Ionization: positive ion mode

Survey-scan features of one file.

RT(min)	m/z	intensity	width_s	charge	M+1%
2.28	323.065	3.4e1	4	-	-
2.38	129.040	3.3e1	3	-	-
2.40	227.076	1.1e2	3	-	-
2.43	192.067	7.5e1	3	-	-
2.43	508.146	3.2e1	3	-	-
2.44	130.968	8.7e1	72	1	10
2.44	343.047	4.4e1	2	-	-
2.44	111.022	4.0e1	18	-	-
2.45	138.057	6.8e1	3	-	-
2.45	359.011	6.2e1	3	-	-
2.47	186.957	5.6e1	3	-	-
2.51	102.016	3.5e1	10	-	-
2.53	127.040	6.7e1	3	-	-
2.53	223.055	3.5e1	3	-	-
2.53	312.087	3.3e1	3	-	-
2.54	432.007	1.2e2	3	-	-
2.54	328.091	1.1e2	2	-	-
2.54	148.027	8.4e1	3	-	-
2.54	460.961	5.0e1	4	-	-
2.55	118.033	9.0e1	3	-	-
2.56	167.094	1.1e2	3	-	-
2.56	121.086	6.1e1	3	-	-
2.58	369.136	3.5e1	4	-	-
2.61	344.084	3.9e1	4	-	-
2.62	102.018	3.5e1	3	-	-
2.64	341.048	4.1e1	3	-	-
2.65	155.034	9.1e1	3	-	-
2.65	158.082	7.9e1	6	-	-
2.65	358.091	6.4e1	4	-	-
2.65	137.025	4.9e1	3	-	-
2.66	590.063	5.4e1	2	-	-
2.66	195.123	3.1e1	2	-	-
2.67	162.060	5.8e1	3	-	-
2.68	194.086	9.9e1	3	-	-
2.68	102.016	3.7e1	9	-	-
2.68	130.088	3.4e1	2	-	-
2.71	186.959	7.0e1	48	1	16
2.74	282.978	7.5e1	4	-	-
2.75	102.014	3.7e1	18	-	-
2.75	182.047	3.3e1	3	-	-
2.76	206.046	5.2e1	3	-	-
2.77	130.010	5.4e1	38	-	-
2.82	174.971	3.7e1	4	-	-
2.87	158.007	8.7e1	4	-	-
2.89	111.021	4.3e1	22	-	-
2.92	130.009	4.6e1	9	-	-
2.93	158.004	9.5e1	76	-	-
2.94	128.953	7.7e1	79	-	-
3.00	102.017	3.2e1	4	-	-
3.02	186.960	6.4e1	4	-	-
3.03	310.165	4.6e1	4	-	-
3.03	111.020	4.0e1	4	-	-
3.04	396.025	9.7e1	4	-	-
3.05	767.981	1.2e2	4	-	-
3.05	766.980	7.9e1	4	-	-
3.05	897.044	5.2e1	4	-	-
3.05	899.049	4.3e1	5	-	-
3.05	479.982	4.1e1	7	-	-
3.05	1075.110	3.3e1	4	-	-
3.05	380.061	3.3e1	4	-	-
3.06	1091.070	1.2e2	4	-	-
3.06	1104.272	1.0e2	3	-	-
3.06	1090.065	9.1e1	3	-	-
3.06	404.057	8.9e1	4	-	-
3.06	654.032	8.8e1	5	-	-
3.06	779.160	7.6e1	4	-	-
3.06	196.048	7.4e1	6	-	-
3.06	1458.238	7.1e1	2	-	-
3.06	939.181	6.4e1	4	-	-
3.06	738.022	6.0e1	4	-	-
3.06	1159.086	5.2e1	3	-	-
3.06	128.054	5.1e1	4	-	-
3.06	745.154	4.9e1	2	-	-
3.06	1232.187	4.6e1	3	-	-
3.06	1238.146	4.4e1	3	-	-
3.06	130.070	4.4e1	3	-	-
3.06	147.034	4.3e1	3	-	-
3.06	638.055	4.2e1	3	-	-
3.06	1117.106	3.8e1	2	-	-
3.06	1240.153	3.3e1	3	-	-
3.07	294.104	1.0e2	4	-	-
3.07	640.053	6.2e1	4	-	-
3.07	358.101	5.9e1	6	-	-
3.07	1093.062	5.6e1	3	-	-
3.07	780.186	5.1e1	4	-	-
3.07	961.000	4.6e1	4	-	-
3.07	769.991	4.6e1	4	-	-
3.07	356.068	3.5e1	2	-	-
3.07	655.024	3.3e1	3	-	-
3.08	313.939	4.3e1	3	-	-
3.09	914.060	6.2e1	3	-	-
3.09	346.915	3.3e1	7	-	-
3.09	916.067	3.3e1	5	-	-
3.10	448.017	4.7e1	4	-	-
3.19	141.961	8.7e1	15	-	-
3.26	186.959	6.5e1	15	-	-
3.28	128.954	7.0e1	9	-	-
3.28	163.077	3.3e1	4	-	-
3.32	158.004	1.0e2	15	-	-
3.32	130.968	9.0e1	15	-	-
